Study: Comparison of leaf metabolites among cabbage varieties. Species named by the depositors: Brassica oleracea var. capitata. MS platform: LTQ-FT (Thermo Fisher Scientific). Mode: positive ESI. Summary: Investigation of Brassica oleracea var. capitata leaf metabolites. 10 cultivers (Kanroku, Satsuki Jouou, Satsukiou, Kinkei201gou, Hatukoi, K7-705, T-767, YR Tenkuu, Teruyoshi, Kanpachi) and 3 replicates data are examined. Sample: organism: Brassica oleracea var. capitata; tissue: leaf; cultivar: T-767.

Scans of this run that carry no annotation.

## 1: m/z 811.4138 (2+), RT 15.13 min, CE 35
[666.2068 | 10; 667.1343 | 2; 680.1556 | 48; 680.9217 | 13; 722.7209 | 9; 723.5748 | 5; 728.0538 | 4; 736.7329 | 100; 737.4930 | 27; 788.4763 | 20; 793.1883 | 4; 793.9615 | 5; 802.0425 | 3; 994.4499 | 3; 995.4254 | 4; 1065.4553 | 4; 1066.4741 | 8; 1164.4919 | 8; 1165.5811 | 15; 1166.6154 | 4; 1221.7380 | 5; 1222.6006 | 6]

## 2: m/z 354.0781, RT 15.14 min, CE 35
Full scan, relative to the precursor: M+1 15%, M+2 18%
[130.1650 | 4; 177.0369 | 8; 207.9977 | 13; 225.0703 | 100; 279.0671 | 11; 336.1304 | 2]

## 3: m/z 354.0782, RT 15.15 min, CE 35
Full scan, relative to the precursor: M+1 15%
[130.1729 | 4; 177.0796 | 8; 207.9873 | 10; 224.9853 | 100; 279.0411 | 11; 336.0124 | 2]

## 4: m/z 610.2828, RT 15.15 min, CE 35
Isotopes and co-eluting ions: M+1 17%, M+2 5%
[174.1766 | 2; 192.1926 | 2; 195.0977 | 14; 224.1907 | 2; 236.1676 | 8; 348.1914 | 2; 365.2881 | 14; 366.2279 | 5; 368.1913 | 10; 369.2255 | 2; 380.1480 | 2; 397.2418 | 100; 398.2965 | 26; 434.1382 | 4; 436.0911 | 14; 437.1849 | 3; 448.2516 | 98; 449.2230 | 24; 577.3060 | 23; 578.3223 | 9; 591.2397 | 2; 592.2215 | 3]

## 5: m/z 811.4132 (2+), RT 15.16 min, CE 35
[308.2984 | 3; 666.1915 | 12; 680.3428 | 55; 681.4409 | 3; 722.8110 | 14; 723.7888 | 3; 727.8717 | 3; 728.6868 | 3; 736.7460 | 100; 737.5834 | 23; 788.5079 | 24; 793.3096 | 7; 794.1052 | 4; 801.7791 | 4; 994.4016 | 3; 1065.5858 | 4; 1066.5265 | 7; 1164.6267 | 11; 1165.6013 | 17; 1166.6935 | 3; 1221.5780 | 5; 1222.5942 | 6]

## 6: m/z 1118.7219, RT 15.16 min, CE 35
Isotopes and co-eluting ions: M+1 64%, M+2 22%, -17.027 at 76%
[608.9342 | 100]

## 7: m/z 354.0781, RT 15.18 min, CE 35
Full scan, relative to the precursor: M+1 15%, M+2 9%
[130.1736 | 4; 177.1432 | 8; 208.0122 | 12; 225.0578 | 100; 278.9608 | 10; 336.0908 | 2]

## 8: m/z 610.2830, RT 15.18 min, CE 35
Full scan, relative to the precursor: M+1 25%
[174.1970 | 2; 195.1333 | 15; 224.1957 | 3; 236.1876 | 7; 348.1071 | 3; 365.2493 | 11; 366.2253 | 4; 368.1741 | 11; 369.2769 | 4; 380.3171 | 2; 397.2561 | 100; 398.2969 | 24; 413.3264 | 2; 434.2176 | 2; 436.1353 | 14; 437.2604 | 3; 448.1776 | 100; 449.2452 | 27; 577.2796 | 23; 578.2679 | 9; 591.2348 | 3; 592.2911 | 3]

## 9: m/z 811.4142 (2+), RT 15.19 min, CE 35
[308.2506 | 3; 666.1539 | 13; 667.0151 | 4; 679.8240 | 19; 680.5168 | 37; 722.7397 | 15; 723.5446 | 4; 728.1254 | 5; 736.6322 | 100; 737.5718 | 27; 788.1691 | 17; 789.0102 | 8; 793.6641 | 8; 801.8021 | 5; 994.4766 | 3; 1065.5327 | 6; 1066.4963 | 6; 1164.5028 | 13; 1165.5017 | 17; 1166.6011 | 4; 1221.6931 | 5; 1222.6216 | 6]

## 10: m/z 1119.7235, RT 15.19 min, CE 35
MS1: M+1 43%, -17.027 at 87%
[487.4389 | 29; 887.7114 | 100]

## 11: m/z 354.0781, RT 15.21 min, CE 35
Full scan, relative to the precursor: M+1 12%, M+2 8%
[130.1669 | 3; 177.0828 | 8; 208.1617 | 10; 225.0683 | 100; 279.0948 | 11; 336.1163 | 2]

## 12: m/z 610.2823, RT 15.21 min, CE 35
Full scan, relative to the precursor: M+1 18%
[192.1059 | 2; 195.1144 | 16; 196.1538 | 3; 236.1637 | 7; 237.2835 | 2; 336.1151 | 3; 365.2373 | 13; 366.2494 | 5; 368.1501 | 11; 369.3237 | 2; 380.3254 | 2; 397.2823 | 100; 398.2469 | 37; 434.3034 | 4; 435.4999 | 3; 436.2085 | 12; 437.2229 | 4; 448.2416 | 95; 449.2957 | 33; 577.2786 | 21; 578.3678 | 12; 592.1201 | 4]

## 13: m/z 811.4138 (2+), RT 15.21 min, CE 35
[666.1832 | 8; 667.1321 | 4; 672.0600 | 3; 680.1569 | 50; 680.9906 | 13; 722.7400 | 12; 723.5722 | 4; 728.3641 | 3; 736.6278 | 100; 737.5107 | 21; 788.1846 | 18; 788.9573 | 6; 793.2497 | 6; 793.8671 | 4; 801.7330 | 4; 1065.4340 | 7; 1066.4401 | 7; 1164.4905 | 12; 1165.5068 | 14; 1166.6165 | 4; 1221.5625 | 5; 1222.6050 | 4]

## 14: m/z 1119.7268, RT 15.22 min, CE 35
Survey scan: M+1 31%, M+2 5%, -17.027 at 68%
[842.2821 | 61; 932.1163 | 73; 990.3879 | 100; 1082.4427 | 44]

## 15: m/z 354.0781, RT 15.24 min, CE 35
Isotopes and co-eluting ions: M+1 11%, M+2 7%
[122.1036 | 1; 130.0587 | 4; 177.0926 | 8; 207.9942 | 12; 224.9605 | 100; 278.9893 | 11; 335.9811 | 1]

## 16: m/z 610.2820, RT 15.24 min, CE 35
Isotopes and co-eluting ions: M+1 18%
[174.1339 | 2; 192.1891 | 2; 195.1186 | 15; 224.2387 | 3; 236.2110 | 7; 336.3635 | 2; 337.3353 | 2; 348.2770 | 2; 365.2487 | 9; 366.2346 | 5; 368.1737 | 12; 369.3076 | 3; 397.2060 | 91; 398.2963 | 25; 434.1247 | 3; 436.2280 | 10; 448.2446 | 100; 449.2210 | 26; 577.3054 | 21; 578.3321 | 9; 591.2679 | 2; 592.2250 | 5]

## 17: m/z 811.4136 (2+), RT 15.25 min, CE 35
[666.2056 | 10; 666.9709 | 4; 680.2072 | 49; 680.9274 | 12; 722.7777 | 12; 723.4901 | 5; 727.9582 | 8; 736.7590 | 100; 737.5483 | 21; 788.2620 | 17; 788.8935 | 7; 793.4330 | 8; 801.8918 | 4; 802.6362 | 3; 994.3913 | 3; 1065.5189 | 6; 1066.5137 | 6; 1164.4700 | 12; 1165.6030 | 14; 1166.6681 | 7; 1221.5748 | 5; 1222.5769 | 7]

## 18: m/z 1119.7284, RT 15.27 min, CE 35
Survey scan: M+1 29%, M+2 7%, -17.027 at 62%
[788.2570 | 100; 857.5920 | 49; 1006.6193 | 46; 1092.0070 | 62]

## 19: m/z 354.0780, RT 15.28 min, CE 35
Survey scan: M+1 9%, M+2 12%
[130.1463 | 4; 177.1516 | 8; 207.9326 | 10; 225.0401 | 100; 261.1087 | 1; 279.0635 | 11; 336.1403 | 2; 337.2182 | 1]

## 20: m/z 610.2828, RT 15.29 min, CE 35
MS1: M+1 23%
[195.1047 | 15; 224.2476 | 2; 236.1301 | 7; 336.3411 | 2; 348.1837 | 2; 365.2593 | 12; 366.2547 | 5; 368.1132 | 12; 369.2634 | 2; 397.2888 | 100; 398.2869 | 27; 413.2717 | 2; 434.2226 | 3; 435.5103 | 2; 436.2203 | 13; 437.1852 | 3; 448.2221 | 98; 449.2081 | 26; 577.3054 | 22; 578.3696 | 9; 591.2203 | 3; 592.2723 | 4]

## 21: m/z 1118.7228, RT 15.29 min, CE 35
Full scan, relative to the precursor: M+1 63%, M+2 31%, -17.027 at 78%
[501.3469 | 34; 854.5703 | 100; 987.6042 | 47]

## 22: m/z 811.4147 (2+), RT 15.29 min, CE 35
[666.1693 | 16; 667.0882 | 4; 679.8410 | 24; 680.4772 | 43; 722.7270 | 15; 723.5350 | 4; 728.1486 | 7; 736.3105 | 42; 736.9973 | 100; 788.2948 | 22; 788.9866 | 5; 793.2910 | 9; 794.0114 | 7; 801.7751 | 4; 994.4416 | 4; 1065.4910 | 6; 1066.4006 | 7; 1164.5636 | 14; 1165.5918 | 16; 1166.5226 | 4; 1221.5093 | 5; 1222.5774 | 5]

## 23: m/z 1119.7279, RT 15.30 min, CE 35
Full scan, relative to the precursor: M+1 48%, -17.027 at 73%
[768.8539 | 100; 910.3934 | 7; 948.7269 | 28]

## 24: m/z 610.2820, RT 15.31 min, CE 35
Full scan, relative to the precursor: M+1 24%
[174.1291 | 3; 192.1176 | 2; 195.0881 | 14; 196.1512 | 2; 224.1379 | 2; 236.1660 | 8; 365.2263 | 13; 366.1758 | 5; 368.2280 | 10; 369.2249 | 3; 380.3240 | 2; 397.2061 | 92; 398.2769 | 28; 434.1860 | 3; 436.2172 | 12; 437.1910 | 3; 448.2279 | 100; 449.2857 | 28; 560.2188 | 2; 577.3419 | 24; 578.3190 | 11; 592.2747 | 3]

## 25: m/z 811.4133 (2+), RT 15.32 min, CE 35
[666.1258 | 10; 666.9544 | 3; 680.1204 | 44; 680.9141 | 10; 722.7172 | 13; 727.7994 | 3; 728.4240 | 3; 736.6323 | 100; 737.4120 | 17; 788.1415 | 17; 788.8185 | 6; 793.2094 | 7; 794.0689 | 4; 801.7461 | 4; 994.4846 | 3; 1065.4386 | 7; 1066.5336 | 4; 1164.5045 | 11; 1165.5060 | 12; 1166.6306 | 3; 1221.5991 | 7; 1222.6404 | 4]

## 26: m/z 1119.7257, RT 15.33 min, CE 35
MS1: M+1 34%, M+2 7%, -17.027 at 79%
[594.0942 | 19; 756.3257 | 100]

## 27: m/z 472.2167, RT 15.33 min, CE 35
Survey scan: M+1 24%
[251.1185 | 100]

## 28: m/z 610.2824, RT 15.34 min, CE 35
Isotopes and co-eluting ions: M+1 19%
[174.1367 | 3; 195.1246 | 15; 224.1663 | 2; 236.1095 | 8; 348.3611 | 2; 365.2538 | 12; 366.2023 | 6; 368.1602 | 11; 369.2441 | 3; 380.2805 | 2; 397.2896 | 96; 398.2928 | 25; 413.2592 | 2; 434.1619 | 3; 436.1918 | 14; 437.2891 | 3; 448.2312 | 100; 449.2221 | 26; 577.3034 | 23; 578.2778 | 9; 591.2852 | 2; 592.2123 | 3]

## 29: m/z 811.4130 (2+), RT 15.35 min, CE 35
[665.8199 | 6; 666.5502 | 12; 680.1252 | 64; 681.0188 | 14; 722.7433 | 16; 723.5892 | 5; 727.8632 | 5; 736.3145 | 60; 737.0289 | 100; 738.0384 | 5; 788.2127 | 21; 789.1531 | 5; 793.6541 | 11; 802.0380 | 5; 995.5146 | 4; 1065.4521 | 8; 1066.6145 | 9; 1164.5052 | 17; 1165.5510 | 17; 1166.6277 | 5; 1221.5491 | 8; 1222.6083 | 8]

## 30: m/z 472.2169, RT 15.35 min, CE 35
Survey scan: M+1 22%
[251.1322 | 100]
